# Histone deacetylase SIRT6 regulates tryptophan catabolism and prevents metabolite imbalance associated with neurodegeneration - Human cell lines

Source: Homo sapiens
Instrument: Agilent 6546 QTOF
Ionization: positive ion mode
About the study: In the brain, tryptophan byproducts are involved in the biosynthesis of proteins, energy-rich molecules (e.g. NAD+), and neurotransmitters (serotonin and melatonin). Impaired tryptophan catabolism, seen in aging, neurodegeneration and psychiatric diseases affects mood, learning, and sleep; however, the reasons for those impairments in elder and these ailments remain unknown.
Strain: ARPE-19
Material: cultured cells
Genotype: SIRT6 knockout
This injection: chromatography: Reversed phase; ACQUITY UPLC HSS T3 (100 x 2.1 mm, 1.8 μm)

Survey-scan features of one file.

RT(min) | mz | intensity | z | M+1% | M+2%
8.69 | 913.022 | 3.2e4 | 1 | 51 | -
8.69 | 749.187 | 3.1e4 | - | - | -
8.69 | 353.380 | 2.7e4 | - | - | -
8.69 | 216.548 | 2.5e4 | - | - | -
8.69 | 369.224 | 2.2e4 | - | - | -
8.69 | 792.725 | 2.0e4 | - | - | -
8.69 | 457.014 | 1.9e4 | - | - | -
8.71 | 397.079 | 6.4e4 | 1 | 23 | -
8.71 | 255.120 | 2.8e4 | - | - | -
8.71 | 362.253 | 2.8e4 | - | - | -
8.71 | 911.479 | 2.4e4 | - | - | -
8.71 | 269.136 | 2.3e4 | - | - | -
8.71 | 164.143 | 2.1e4 | - | - | -
8.71 | 828.759 | 2.1e4 | - | - | -
8.71 | 792.813 | 2.0e4 | - | - | -
8.71 | 868.031 | 1.9e4 | - | - | -
8.73 | 868.126 | 2.2e4 | - | - | -
8.73 | 759.781 | 2.0e4 | - | - | -
8.73 | 759.696 | 2.0e4 | - | - | -
8.73 | 911.532 | 1.9e4 | - | - | -
8.73 | 910.163 | 1.9e4 | - | - | -
8.75 | 193.083 | 5.2e4 | - | - | -
8.75 | 253.104 | 4.4e4 | - | - | -
8.75 | 171.101 | 3.3e4 | - | - | -
8.75 | 792.640 | 2.1e4 | - | - | -
8.75 | 759.820 | 2.0e4 | - | - | -
8.75 | 188.128 | 2.0e4 | - | - | -
8.77 | 274.201 | 1.5e5 | - | - | -
8.77 | 267.156 | 3.7e4 | - | - | -
8.77 | 792.769 | 2.3e4 | - | - | -
8.77 | 828.712 | 2.1e4 | - | - | -
8.81 | 873.462 | 4.1e4 | - | - | -
8.81 | 873.862 | 3.2e4 | - | - | -
8.81 | 896.066 | 2.2e4 | - | - | -
8.83 | 299.109 | 7.8e4 | - | - | -
8.83 | 813.924 | 5.1e4 | - | - | -
8.83 | 852.630 | 4.8e4 | - | - | -
8.83 | 832.835 | 4.7e4 | - | - | -
8.83 | 795.860 | 4.6e4 | - | - | -
8.83 | 967.663 | 4.6e4 | - | - | -
8.83 | 986.018 | 4.6e4 | - | - | -
8.83 | 967.697 | 4.5e4 | 1 | 41 | -
8.83 | 994.521 | 4.3e4 | - | - | -
8.83 | 918.145 | 4.2e4 | - | - | -
8.83 | 895.218 | 4.2e4 | 2 | 66 | -
8.83 | 813.969 | 3.7e4 | - | - | -
8.83 | 986.353 | 3.6e4 | 1 | 51 | -
8.83 | 942.380 | 3.6e4 | 1 | 62 | -
8.83 | 942.755 | 3.6e4 | - | - | -
8.83 | 918.158 | 3.5e4 | - | - | -
8.83 | 967.711 | 3.5e4 | - | - | -
8.83 | 852.685 | 3.4e4 | 3 | 99 | -
8.83 | 900.671 | 3.3e4 | - | - | -
8.83 | 942.702 | 3.3e4 | 2 | 81 | -
8.83 | 762.047 | 3.1e4 | - | - | -
8.83 | 814.007 | 3.0e4 | - | - | -
8.83 | 795.913 | 3.0e4 | - | - | -
8.83 | 918.678 | 2.9e4 | - | - | -
8.83 | 900.279 | 2.9e4 | - | - | -
8.83 | 942.472 | 2.8e4 | 3 | 88 | -
8.83 | 994.635 | 2.7e4 | - | - | -
8.83 | 967.769 | 2.7e4 | - | - | -
8.83 | 873.930 | 2.7e4 | - | - | -
8.83 | 873.509 | 2.6e4 | - | - | -
8.83 | 814.022 | 2.6e4 | - | - | -
8.83 | 942.520 | 2.5e4 | - | - | -
8.83 | 746.205 | 2.5e4 | - | - | -
8.83 | 874.743 | 2.4e4 | - | - | -
8.83 | 832.949 | 2.2e4 | - | - | -
8.83 | 853.584 | 2.2e4 | - | - | -
8.83 | 895.797 | 2.2e4 | 3 | 92 | -
8.83 | 814.234 | 2.2e4 | - | - | -
8.83 | 918.250 | 2.1e4 | 2 | 98 | -
8.83 | 995.151 | 2.1e4 | - | - | -
8.83 | 796.244 | 2.1e4 | - | - | -
8.83 | 895.777 | 2.0e4 | - | - | -
8.83 | 900.235 | 2.0e4 | - | - | -
8.83 | 853.462 | 1.9e4 | - | - | -
8.83 | 828.535 | 1.9e4 | - | - | -
8.83 | 862.851 | 1.9e4 | - | - | -
8.83 | 919.252 | 1.9e4 | - | - | -
8.85 | 942.238 | 5.4e4 | 1 | 46 | -
8.85 | 873.415 | 4.9e4 | - | - | -
8.85 | 900.452 | 4.9e4 | - | - | -
8.85 | 873.378 | 4.9e4 | 2 | 74 | -
8.85 | 918.097 | 4.8e4 | 1 | 49 | -
8.85 | 942.287 | 4.7e4 | 2 | 62 | -
8.85 | 918.117 | 4.7e4 | - | - | -
8.85 | 813.952 | 4.2e4 | - | - | -
8.85 | 900.366 | 4.1e4 | - | - | -
8.85 | 900.584 | 4.0e4 | - | - | -
8.85 | 900.627 | 3.8e4 | - | - | -
8.85 | 873.824 | 3.7e4 | 2 | 59 | -
8.85 | 942.655 | 3.2e4 | - | - | -
8.85 | 862.976 | 3.2e4 | - | - | -
8.85 | 762.016 | 3.2e4 | - | - | -
8.85 | 895.671 | 3.1e4 | - | - | -
8.85 | 833.213 | 3.1e4 | - | - | -
8.85 | 895.300 | 3.0e4 | 3 | 104 | -
8.85 | 942.721 | 3.0e4 | - | - | -
8.85 | 895.307 | 2.9e4 | - | - | -
8.85 | 853.093 | 2.9e4 | - | - | -
8.85 | 942.836 | 2.8e4 | 2 | 83 | -
8.85 | 778.645 | 2.8e4 | - | - | -
8.85 | 746.163 | 2.7e4 | - | - | -
8.85 | 918.633 | 2.7e4 | - | - | -
8.85 | 863.101 | 2.7e4 | - | - | -
8.85 | 941.155 | 2.6e4 | - | - | -
8.85 | 967.400 | 2.5e4 | 3 | 124 | -
8.85 | 942.868 | 2.5e4 | 3 | 106 | -
8.85 | 863.143 | 2.5e4 | - | - | -
8.85 | 874.050 | 2.5e4 | - | - | -
8.85 | 986.448 | 2.5e4 | - | - | -
8.85 | 942.924 | 2.4e4 | 2 | 97 | -
8.85 | 862.893 | 2.4e4 | - | - | -
8.85 | 778.675 | 2.4e4 | - | - | -
8.85 | 795.937 | 2.3e4 | - | - | -
8.85 | 895.769 | 2.3e4 | - | - | -
8.85 | 874.071 | 2.2e4 | - | - | -
8.85 | 896.193 | 2.2e4 | - | - | -
8.85 | 796.319 | 2.1e4 | - | - | -
8.85 | 853.512 | 2.1e4 | - | - | -
8.85 | 918.735 | 2.0e4 | 3 | 100 | -
8.85 | 942.969 | 2.0e4 | - | - | -
8.85 | 900.756 | 2.0e4 | - | - | -
8.85 | 762.104 | 1.9e4 | - | - | -
8.85 | 987.256 | 1.9e4 | - | - | -
8.85 | 967.860 | 1.9e4 | - | - | -
8.85 | 828.620 | 1.9e4 | - | - | -
8.85 | 986.497 | 1.9e4 | - | - | -
8.87 | 832.807 | 6.0e4 | - | - | -
8.87 | 941.428 | 5.0e4 | - | - | -
8.87 | 895.191 | 4.9e4 | 2 | 59 | -
8.87 | 813.907 | 4.8e4 | 2 | 49 | -
8.87 | 941.245 | 4.2e4 | - | - | -
8.87 | 895.249 | 4.1e4 | 2 | 60 | -
8.87 | 852.656 | 4.1e4 | - | - | -
8.87 | 986.305 | 4.0e4 | - | - | -
8.87 | 900.322 | 3.7e4 | - | - | -
8.87 | 795.885 | 3.5e4 | - | - | -
8.87 | 986.400 | 2.7e4 | - | - | -
8.87 | 873.950 | 2.7e4 | - | - | -
8.87 | 994.605 | 2.7e4 | - | - | -
8.87 | 895.322 | 2.5e4 | - | - | -
8.87 | 833.319 | 2.5e4 | - | - | -
8.87 | 985.876 | 2.4e4 | 3 | 214 | -
8.87 | 987.208 | 2.3e4 | - | - | -
8.87 | 852.744 | 2.2e4 | 3 | 140 | -
8.87 | 873.577 | 2.1e4 | 3 | 163 | -
8.87 | 895.363 | 2.0e4 | 3 | 146 | -
8.87 | 995.193 | 2.0e4 | - | - | -
8.87 | 832.968 | 1.9e4 | - | - | -
8.90 | 852.580 | 5.7e4 | - | - | -
8.90 | 986.114 | 5.5e4 | 1 | 40 | -
8.90 | 941.383 | 5.3e4 | - | - | -
8.90 | 941.337 | 5.3e4 | 1 | 89 | 43
8.90 | 986.067 | 5.2e4 | - | - | -
8.90 | 795.840 | 4.7e4 | - | - | -
8.90 | 267.120 | 3.9e4 | - | - | -
8.90 | 968.180 | 2.4e4 | - | - | -
8.90 | 853.214 | 2.2e4 | - | - | -
8.90 | 832.936 | 2.0e4 | 3 | 114 | -
8.90 | 828.666 | 2.0e4 | - | - | -
8.90 | 796.284 | 2.0e4 | - | - | -
8.90 | 828.578 | 2.0e4 | - | - | -
8.92 | 941.291 | 5.8e4 | - | - | -
8.92 | 986.163 | 5.3e4 | - | - | -
8.92 | 900.540 | 4.8e4 | - | - | -
8.92 | 994.534 | 3.6e4 | - | - | -
8.92 | 746.110 | 3.3e4 | - | - | -
8.92 | 863.018 | 3.1e4 | - | - | -
8.92 | 942.612 | 2.6e4 | 2 | 77 | -
8.92 | 762.061 | 2.5e4 | - | - | -
8.92 | 900.714 | 2.3e4 | - | - | -
8.92 | 967.814 | 2.3e4 | 2 | 89 | -
8.92 | 994.660 | 2.2e4 | 2 | 93 | -
8.92 | 762.074 | 2.1e4 | - | - | -
8.92 | 941.109 | 1.9e4 | 2 | 162 | -
8.92 | 795.972 | 1.9e4 | - | - | -
8.94 | 918.020 | 6.7e4 | - | - | -
8.94 | 813.805 | 6.4e4 | - | - | -
8.94 | 942.201 | 5.2e4 | - | - | -
8.94 | 994.437 | 4.8e4 | - | - | -
8.94 | 941.473 | 4.7e4 | - | - | -
8.94 | 941.518 | 4.6e4 | - | - | -
8.94 | 900.410 | 4.4e4 | - | - | -
8.94 | 813.980 | 3.1e4 | - | - | -
8.94 | 832.890 | 3.1e4 | - | - | -
8.94 | 873.487 | 2.9e4 | - | - | -
8.94 | 862.934 | 2.9e4 | - | - | -
8.94 | 863.060 | 2.7e4 | - | - | -
8.94 | 941.655 | 2.7e4 | - | - | -
8.94 | 942.889 | 2.6e4 | - | - | -
8.94 | 873.529 | 2.5e4 | - | - | -
8.94 | 995.124 | 2.2e4 | - | - | -
8.94 | 874.344 | 2.2e4 | - | - | -
8.94 | 111.020 | 2.2e4 | - | - | -
8.94 | 994.693 | 2.2e4 | 3 | 102 | -
8.94 | 762.084 | 2.1e4 | - | - | -
8.94 | 968.288 | 2.1e4 | 2 | 88 | -
